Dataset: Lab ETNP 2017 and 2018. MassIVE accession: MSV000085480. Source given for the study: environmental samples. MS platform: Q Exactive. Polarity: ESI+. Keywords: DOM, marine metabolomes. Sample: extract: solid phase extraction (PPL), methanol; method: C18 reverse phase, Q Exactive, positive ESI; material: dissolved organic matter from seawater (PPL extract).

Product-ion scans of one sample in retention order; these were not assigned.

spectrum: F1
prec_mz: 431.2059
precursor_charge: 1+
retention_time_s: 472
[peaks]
95.0856	43
107.0859	46
109.1012	40
119.0856	48
157.1014	53
163.1123	40
165.0910	39
209.1327	46
395.1832	46
413.1942	100
END

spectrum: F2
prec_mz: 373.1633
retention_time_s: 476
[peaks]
119.0856	6
145.1011	8
223.1485	6
309.1848	7
313.1804	7
327.1598	6
327.1954	10
355.1510	10
355.1922	11
373.1623	100
END

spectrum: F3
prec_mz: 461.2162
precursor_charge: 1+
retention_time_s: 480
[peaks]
95.0851	74
107.0856	95
109.0648	100
109.1014	72
121.1015	71
123.0807	74
135.0806	70
157.1017	72
161.0960	81
443.2055	100
END

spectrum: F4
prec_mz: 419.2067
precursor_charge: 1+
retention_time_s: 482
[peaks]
81.0702	49
107.0857	67
119.0856	59
121.1013	58
183.1176	53
223.1488	50
355.1899	71
383.1846	70
387.1808	49
401.1942	100
END

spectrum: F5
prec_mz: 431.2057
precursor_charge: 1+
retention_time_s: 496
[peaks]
93.0701	11
95.0856	13
107.0856	13
119.0855	11
121.1014	11
145.1013	12
173.0961	11
190.1589	21
413.1946	13
431.2097	100
END

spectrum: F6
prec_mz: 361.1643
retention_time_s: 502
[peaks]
213.1276	16
255.1383	15
283.1693	16
297.1483	15
297.1849	19
315.1595	19
315.1962	18
343.1535	31
343.1879	33
361.1622	100
END

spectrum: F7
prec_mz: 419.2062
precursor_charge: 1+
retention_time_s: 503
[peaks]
119.0858	97
133.1017	88
135.0804	75
145.1016	91
157.1018	74
173.0963	84
187.1121	72
341.1737	81
355.1902	72
373.2007	100
END

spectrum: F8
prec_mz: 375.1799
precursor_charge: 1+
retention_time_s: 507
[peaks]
95.0856	11
107.0857	10
171.1169	11
311.1654	11
329.1300	10
329.1748	17
331.1891	11
357.1676	21
357.2089	16
375.1782	100
END

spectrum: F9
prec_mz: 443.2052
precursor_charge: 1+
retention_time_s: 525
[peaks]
119.0858	8
121.1012	12
131.0856	8
133.1012	8
145.1018	11
183.1174	7
203.1063	8
221.1338	12
425.2346	9
443.2021	100
END

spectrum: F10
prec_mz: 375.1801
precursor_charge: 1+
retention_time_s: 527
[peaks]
119.0857	12
133.1011	12
159.1168	12
211.1485	12
297.1849	12
329.1755	16
339.1963	15
357.1694	15
357.2067	17
375.1781	100
END

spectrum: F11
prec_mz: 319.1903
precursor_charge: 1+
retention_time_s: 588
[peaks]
95.0855	18
107.0856	19
121.1012	20
133.1008	20
159.1175	18
171.1169	20
273.1854	30
301.1801	32
301.2166	29
319.1887	100
END

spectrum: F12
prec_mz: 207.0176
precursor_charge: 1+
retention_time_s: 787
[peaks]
115.9642	100
116.9720	8
133.9747	43
156.9908	12
165.1137	2
165.9911	7
184.0017	16
207.0180	2
END

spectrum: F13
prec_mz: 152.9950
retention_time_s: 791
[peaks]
88.0044	15
88.9525	15
89.0021	100
98.0074	46
100.0145	30
111.9684	68
112.0180	44
117.9596	30
129.9791	31
135.9702	18
END

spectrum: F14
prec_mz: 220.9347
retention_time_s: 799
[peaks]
90.9768	100
119.0862	3
133.1012	3
137.0603	2
161.0962	10
165.0550	10
174.9857	3
175.1117	6
179.1064	9
203.1070	4
END

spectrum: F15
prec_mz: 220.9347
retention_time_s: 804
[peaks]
90.9768	100
119.0857	3
137.0598	2
147.0807	2
161.0963	10
165.0547	9
175.0756	2
175.1120	5
179.1067	7
203.1070	4
END

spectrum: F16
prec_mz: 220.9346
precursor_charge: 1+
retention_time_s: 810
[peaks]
90.9767	100
133.1013	3
137.0602	2
147.1177	2
161.0962	11
165.0546	6
175.1119	6
179.1071	7
203.1069	3
END

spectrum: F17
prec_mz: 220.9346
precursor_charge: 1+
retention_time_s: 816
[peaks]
90.9767	100
133.1011	2
137.0597	2
147.0800	2
161.0960	10
165.0544	8
175.1114	6
179.1069	8
203.1062	5
END

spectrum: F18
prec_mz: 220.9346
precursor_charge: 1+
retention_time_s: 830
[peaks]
90.9767	100
119.0854	2
133.1013	2
137.0599	2
161.0961	11
165.0549	9
175.1118	6
179.1063	7
203.1066	4
END
